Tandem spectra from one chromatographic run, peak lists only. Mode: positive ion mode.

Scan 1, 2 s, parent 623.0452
269.935 47
289.941 50
331.954 100
351.960 69
353.955 48
393.970 231
395.965 44
413.977 139
415.972 138
455.987 198
457.981 76
475.993 224
477.989 407
478.988 44
540.006 999
541.009 128
558.017 337
559.017 54

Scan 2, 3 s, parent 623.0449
269.939 71
331.951 51
351.963 69
353.953 46
393.970 201
413.977 94
415.977 146
455.986 133
457.983 67
475.993 177
477.988 358
540.004 999
541.014 96
558.017 287

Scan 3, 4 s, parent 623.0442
274.936 49
289.946 57
291.934 56
331.948 104
351.959 72
393.970 84
413.975 80
415.974 79
455.987 199
457.990 74
475.991 223
477.988 423
478.985 77
540.006 999
541.007 195
558.022 258
559.021 56

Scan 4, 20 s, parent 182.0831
65.037 47
77.038 166
91.053 999
92.056 40
95.048 338
105.044 57
107.047 350
117.055 41
118.062 49
119.047 237
123.040 114
136.074 104

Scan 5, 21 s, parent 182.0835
77.037 126
91.052 999
95.047 165
105.043 78
107.048 334
117.055 55
119.047 205
123.042 65

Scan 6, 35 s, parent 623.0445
269.935 53
290.929 60
331.951 98
333.946 63
351.958 66
393.968 223
413.980 79
415.974 138
455.993 159
457.980 79
475.992 270
477.987 464
540.006 999
541.010 64
542.005 51
558.019 338

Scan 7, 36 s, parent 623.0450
289.941 58
331.954 80
352.939 53
353.958 64
393.969 135
413.973 105
415.973 144
455.986 142
457.980 49
475.993 227
477.988 351
540.007 999
541.007 99
558.016 384

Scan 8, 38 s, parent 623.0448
125.991 47
289.941 84
291.938 86
331.951 106
351.959 95
393.970 201
413.976 50
415.971 167
455.988 153
457.978 53
475.994 260
477.986 427
478.991 76
540.007 999
541.004 68
558.015 319
559.016 53

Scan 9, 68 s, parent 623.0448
329.957 63
331.955 154
351.960 85
393.970 184
395.964 69
413.972 93
415.974 186
455.987 165
457.981 57
475.995 247
477.990 451
478.988 54
540.006 999
541.006 113
558.017 318

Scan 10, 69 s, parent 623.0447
269.934 60
289.943 79
331.952 72
351.961 99
353.955 78
393.969 197
395.965 52
413.977 92
415.972 124
455.986 218
457.983 63
475.988 196
477.989 359
540.005 999
541.005 108
558.013 374
559.017 62

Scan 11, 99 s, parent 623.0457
331.952 53
393.972 161
395.967 59
413.976 113
415.974 121
416.971 50
455.988 273
457.985 73
475.994 192
477.990 337
540.007 999
541.008 181
558.017 302
559.019 52

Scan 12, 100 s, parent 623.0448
287.946 50
289.945 44
331.954 118
351.964 44
393.973 134
413.977 88
415.971 133
416.956 56
455.987 164
457.980 87
475.990 169
477.990 267
478.991 50
540.006 999
541.007 136
558.011 276

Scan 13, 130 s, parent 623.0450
289.941 63
331.951 78
351.957 110
353.963 59
393.967 180
413.982 135
415.973 220
455.987 205
457.985 59
475.991 184
477.988 398
478.991 56
540.006 999
541.009 119
558.015 360

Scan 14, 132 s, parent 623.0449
289.939 68
331.955 80
351.959 46
353.953 65
393.971 120
413.979 89
415.970 104
455.986 247
457.984 53
475.988 217
477.989 427
540.007 999
541.008 159
558.019 353

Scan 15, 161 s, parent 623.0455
289.940 47
331.952 143
351.962 53
391.979 46
393.970 181
395.963 62
413.969 92
415.972 120
455.986 160
457.979 76
475.997 178
477.988 393
478.985 49
540.006 999
541.004 141
542.009 47
558.019 343

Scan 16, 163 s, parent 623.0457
269.936 71
331.950 108
333.949 46
351.959 65
353.956 76
393.970 162
395.962 62
413.974 92
415.974 182
455.990 177
457.979 46
475.992 169
477.990 297
478.981 51
540.005 999
541.010 150
558.016 378
559.018 52

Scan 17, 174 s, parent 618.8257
125.990 63
331.950 57
351.959 48
373.960 56
393.970 144
413.979 119
415.980 41
416.956 48
455.988 189
457.980 45
475.993 162
477.989 367
478.973 41
539.953 63
540.005 999
541.007 84
558.016 265
559.015 68

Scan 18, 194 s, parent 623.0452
291.934 50
331.951 53
351.961 62
353.952 54
373.966 54
393.969 149
413.975 87
415.970 94
416.963 54
455.993 68
475.993 163
477.987 417
540.005 999
541.010 142
558.019 244

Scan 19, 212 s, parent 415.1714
153.020 70
171.033 95
191.037 43
209.046 341
210.047 77
227.058 999
228.060 127
245.069 817
246.071 105
263.080 275
415.167 79

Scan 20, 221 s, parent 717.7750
120.078 272
177.087 291
469.661 298
527.177 204
548.689 206
584.222 195
584.697 216
611.249 192
615.729 209
659.235 185
673.236 199
673.739 192
682.242 999
683.241 422
708.751 195
709.243 877
709.756 450
710.773 227

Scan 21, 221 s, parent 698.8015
120.079 535
177.085 999
178.090 58
207.109 57
235.107 69
268.126 42
324.154 307
354.173 53
382.169 141
497.199 121
528.243 65
610.749 66
611.245 104
645.756 41
654.261 81
654.762 46
657.291 45

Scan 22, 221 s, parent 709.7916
120.079 999
177.084 869
235.104 228
324.152 360
346.136 132
382.175 141
497.196 122
550.227 95
607.736 89
621.738 152
665.289 107
665.756 105
679.271 84
692.255 86
700.775 83
701.268 82
701.778 76
709.781 160

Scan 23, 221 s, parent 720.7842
682.244 55
709.255 50
717.761 999
718.261 813
718.764 382
719.259 145

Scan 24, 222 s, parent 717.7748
177.083 699
469.659 586
527.184 382
528.167 326
528.674 321
556.690 391
630.717 248
673.734 639
682.236 595
682.745 891
683.241 630
709.246 308
709.756 999
710.751 469
711.796 265

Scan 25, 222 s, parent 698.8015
120.079 721
177.086 999
178.087 121
207.109 91
217.096 115
235.107 223
236.107 82
268.124 91
324.156 259
325.158 132
382.171 86
497.194 103
611.245 262
644.005 99
645.767 135
654.266 108
657.282 117
689.783 80

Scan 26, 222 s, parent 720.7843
584.695 58
682.241 76
682.747 62
709.236 49
717.763 764
718.259 999
718.759 498
719.258 318

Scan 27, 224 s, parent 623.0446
120.080 46
287.946 49
289.940 50
331.950 105
351.956 77
393.969 204
395.966 55
413.974 102
415.971 191
455.985 158
475.991 177
477.988 395
540.005 999
541.008 93
558.019 231

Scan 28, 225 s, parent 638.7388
120.081 221
166.085 248
440.149 152
496.656 234
505.679 216
556.187 245
565.192 999
565.688 716
566.714 154
567.439 184
601.921 165
602.025 234

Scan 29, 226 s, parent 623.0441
166.085 49
289.939 48
331.952 98
351.956 67
352.938 52
353.952 73
393.973 281
413.981 125
415.976 90
455.988 208
457.984 64
475.992 205
477.990 384
540.005 999
541.012 128
558.017 282

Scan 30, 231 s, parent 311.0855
65.038 64
68.048 63
80.050 75
82.027 114
84.960 70
92.047 499
93.055 114
108.043 704
109.046 91
110.033 58
126.061 60
141.050 126
154.059 178
156.008 177
156.075 999
173.057 155
218.016 56
245.099 76

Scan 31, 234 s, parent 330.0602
93.056 566
108.043 820
147.119 352
156.010 724
156.078 500
214.086 321
230.042 306
245.102 296
270.029 296
311.084 999
320.033 387

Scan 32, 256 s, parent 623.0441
289.939 61
290.924 40
331.954 136
351.965 78
373.966 43
391.967 40
393.968 61
413.975 93
415.972 115
455.987 174
457.982 46
475.992 90
477.989 352
540.006 999
541.008 130
558.015 358
559.022 55

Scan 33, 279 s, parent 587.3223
313.129 728
314.134 63
331.142 999
332.142 145
349.148 53

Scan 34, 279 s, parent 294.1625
69.069 210
125.095 171
171.100 187
179.070 162
191.039 220
191.062 121
206.899 125
209.047 397
227.055 999
245.070 629
263.082 263

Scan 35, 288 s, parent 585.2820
225.099 109
267.112 202
268.114 72
282.111 194
285.121 792
286.127 200
287.134 347
288.142 95
297.121 79
299.136 999
300.137 256
301.147 232
490.206 83
495.213 84
508.224 105
550.236 64
568.244 463
569.248 221

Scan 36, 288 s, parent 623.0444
289.940 68
290.926 49
331.953 122
351.955 77
393.969 226
413.970 73
414.299 101
415.972 142
432.301 64
455.991 177
475.995 280
477.988 395
540.006 999
541.009 131
558.012 359
559.017 60

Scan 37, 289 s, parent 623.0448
290.924 58
331.953 72
351.959 88
353.960 50
393.971 177
394.970 51
413.974 130
414.298 231
415.297 86
415.974 114
455.985 174
457.986 60
475.992 205
477.989 359
478.979 61
540.004 999
541.005 110
558.017 308

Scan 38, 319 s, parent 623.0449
125.992 82
329.959 47
353.955 49
393.968 187
413.977 133
415.968 97
455.985 148
475.996 141
477.988 311
540.004 999
541.007 99
558.015 351

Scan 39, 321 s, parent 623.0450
289.941 93
331.953 73
351.959 75
353.954 65
371.961 68
373.958 63
393.967 129
413.976 87
415.972 104
455.992 157
475.995 244
477.987 371
478.981 55
540.005 999
541.005 206
558.016 254

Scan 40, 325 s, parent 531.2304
99.987 96
173.053 82
199.020 223
309.184 612
310.185 102
355.136 83
355.186 999
356.191 452
373.195 95
427.151 120
485.206 94

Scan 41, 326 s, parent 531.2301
199.021 44
309.181 346
310.183 74
355.186 999
356.191 256
485.218 112
486.198 46

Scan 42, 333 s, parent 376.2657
178.895 68
209.124 302
210.122 93
219.099 107
274.891 63
276.177 76
276.885 90
292.198 452
293.001 64
293.185 524
293.911 72
294.192 148
302.185 999
303.185 197
358.247 306

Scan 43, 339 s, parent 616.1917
99.988 248
290.926 288
331.958 244
354.902 252
425.452 248
455.979 406
474.832 317
475.899 292
475.992 260
477.995 650
540.009 999
557.171 695
558.017 374
614.207 248

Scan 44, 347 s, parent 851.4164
158.960 47
437.147 59
437.193 999
438.200 295
439.207 126
724.981 48

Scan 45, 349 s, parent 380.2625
69.069 46
79.052 87
82.063 140
94.067 42
95.071 77
96.078 85
109.095 51
141.023 54
160.929 50
188.920 50
247.930 47
262.245 49
263.250 49
264.267 999
265.271 256

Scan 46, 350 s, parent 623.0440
289.941 73
290.923 45
329.963 51
331.955 110
351.959 73
393.972 130
413.974 112
415.974 128
455.991 163
475.991 180
477.988 284
540.006 999
541.009 116
558.014 341

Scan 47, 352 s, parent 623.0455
274.924 42
331.950 87
353.954 42
391.977 53
393.972 195
413.976 168
415.970 89
455.988 117
457.980 48
475.995 207
477.988 328
540.005 999
541.009 115
558.018 341

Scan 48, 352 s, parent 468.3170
86.095 53
104.106 353
125.000 120
184.072 999
286.243 50
450.296 53

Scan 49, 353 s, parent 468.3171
86.094 101
104.105 324
105.109 57
124.998 64
184.072 999
185.078 49
285.241 86

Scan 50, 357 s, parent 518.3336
86.094 138
93.068 41
104.105 304
124.998 82
146.979 47
184.072 999
185.071 43
186.077 50
500.304 88
518.331 124

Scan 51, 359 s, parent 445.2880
69.068 107
83.084 91
97.099 622
107.086 82
117.069 63
125.095 856
126.096 109
135.078 87
143.106 64
153.088 268
171.099 840
172.100 74
189.110 96
221.149 146
239.161 267
257.174 999
258.175 183
427.264 305

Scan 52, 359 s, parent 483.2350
69.068 194
125.094 253
171.101 365
184.071 156
209.045 607
210.051 156
227.056 999
245.067 794
246.074 284
257.173 841
263.082 210
295.123 280
313.131 958
314.141 147
331.144 855
332.144 147
349.143 194
369.043 138

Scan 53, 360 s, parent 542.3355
104.105 282
105.107 51
124.997 54
184.072 999
185.072 66
258.114 45
483.237 146
505.199 92
524.315 84

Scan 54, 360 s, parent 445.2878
97.099 251
98.102 129
107.084 222
111.079 81
125.095 709
135.079 98
153.089 243
171.099 818
172.104 111
189.110 407
190.116 76
221.150 127
239.162 267
240.170 78
257.173 999
258.175 271
427.264 372
428.277 94

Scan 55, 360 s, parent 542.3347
104.106 375
184.072 999
185.073 155
211.092 53
481.228 107
483.231 84
505.202 153
524.317 53

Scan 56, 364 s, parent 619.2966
119.082 43
329.955 44
331.951 62
351.958 55
352.949 40
361.272 82
393.968 187
413.976 83
415.969 142
455.988 204
457.983 42
475.994 136
477.987 304
520.003 41
540.006 999
541.002 90
558.010 267
616.392 42

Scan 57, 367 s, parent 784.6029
146.980 85
184.071 999
185.074 56
328.046 60
414.926 42
597.493 86
599.497 54
702.967 45
723.476 49
782.569 138

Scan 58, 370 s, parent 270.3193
84.957 149
102.126 280
136.927 87
137.968 85
184.203 115
186.220 999
187.220 109

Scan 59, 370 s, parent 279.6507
81.068 140
86.095 288
104.105 133
110.975 99
112.990 139
124.997 511
126.002 88
136.929 193
139.027 99
154.939 78
162.945 213
166.061 148
180.954 84
181.025 226
184.072 999
198.966 160
210.963 81
240.097 483

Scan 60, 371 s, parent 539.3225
81.069 47
86.095 95
146.980 289
184.071 420
308.258 56
337.272 269
371.181 43
483.246 999
484.255 151

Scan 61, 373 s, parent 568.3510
146.982 141
184.071 999
185.075 62
507.244 161

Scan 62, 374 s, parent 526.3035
75.041 189
79.053 164
98.982 148
119.082 152
129.055 116
133.100 116
145.103 138
184.072 201
193.070 116
297.167 209
361.274 122
385.279 313
401.257 197
463.221 311
464.218 126
481.228 999
489.886 169
526.308 974

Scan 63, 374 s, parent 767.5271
99.986 552
104.105 715
184.076 999
424.436 601
542.313 463
637.160 650

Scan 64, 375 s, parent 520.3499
86.095 77
104.105 330
124.998 74
184.072 999
185.075 68

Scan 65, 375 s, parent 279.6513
86.095 139
95.083 83
104.105 528
112.989 486
118.919 66
124.998 178
131.000 125
136.929 167
154.939 92
162.945 271
166.060 95
180.954 188
184.072 999
192.956 177
198.967 93
210.966 126
216.977 62
240.100 107

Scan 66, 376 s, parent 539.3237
86.095 64
104.105 658
105.110 48
146.979 43
184.071 136
337.274 55
483.247 999
484.251 158
502.327 59
509.775 86

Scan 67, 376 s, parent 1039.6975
104.105 143
184.070 40
520.338 999
521.342 244
522.349 45
542.319 106
623.445 41

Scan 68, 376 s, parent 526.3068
104.104 279
105.109 328
156.090 91
184.071 999
185.076 419
186.075 353
195.002 134
229.142 186
251.123 117
297.166 749
298.175 172
337.196 262
338.193 129
467.266 102
481.237 181
497.209 175
523.342 93
526.307 936

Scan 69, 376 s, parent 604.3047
104.105 999
162.946 141
184.075 114
296.059 90
319.190 266
337.206 267
338.213 100
455.187 160
467.191 99
473.193 131
483.248 157
484.253 119
502.261 298
503.258 152
518.739 97
558.286 306
559.293 97
600.871 97

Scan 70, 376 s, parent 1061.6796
104.105 753
184.070 70
483.240 61
520.339 965
521.343 274
522.341 46
534.358 80
542.319 999
543.322 348
544.339 936
545.346 216
566.321 72
623.433 62

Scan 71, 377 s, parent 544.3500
86.095 76
104.105 359
124.998 58
184.072 999
185.074 68
483.248 154
484.251 42
526.329 43

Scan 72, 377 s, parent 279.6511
86.095 160
104.105 419
112.989 416
118.918 68
124.998 158
130.999 172
136.929 160
139.030 80
154.940 67
162.947 231
166.061 132
180.955 200
184.072 999
192.955 83
198.967 86
210.966 92
240.029 82
240.097 81

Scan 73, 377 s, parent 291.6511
86.095 160
91.052 124
104.105 539
105.069 91
112.989 276
124.999 160
130.999 111
136.931 168
154.939 101
162.944 412
180.955 245
184.071 999
192.955 197
198.966 118
210.963 72
226.012 80
228.976 91
240.096 91

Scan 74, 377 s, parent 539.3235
104.105 846
146.981 47
184.072 731
483.248 999
484.255 111
526.331 122

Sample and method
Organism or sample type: Homo sapiens
Mass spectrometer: maXis
Sample: material: blood serum; clinical group: inflammatory bowel disease
Study: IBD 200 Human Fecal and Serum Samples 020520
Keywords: human, fecal, IBD
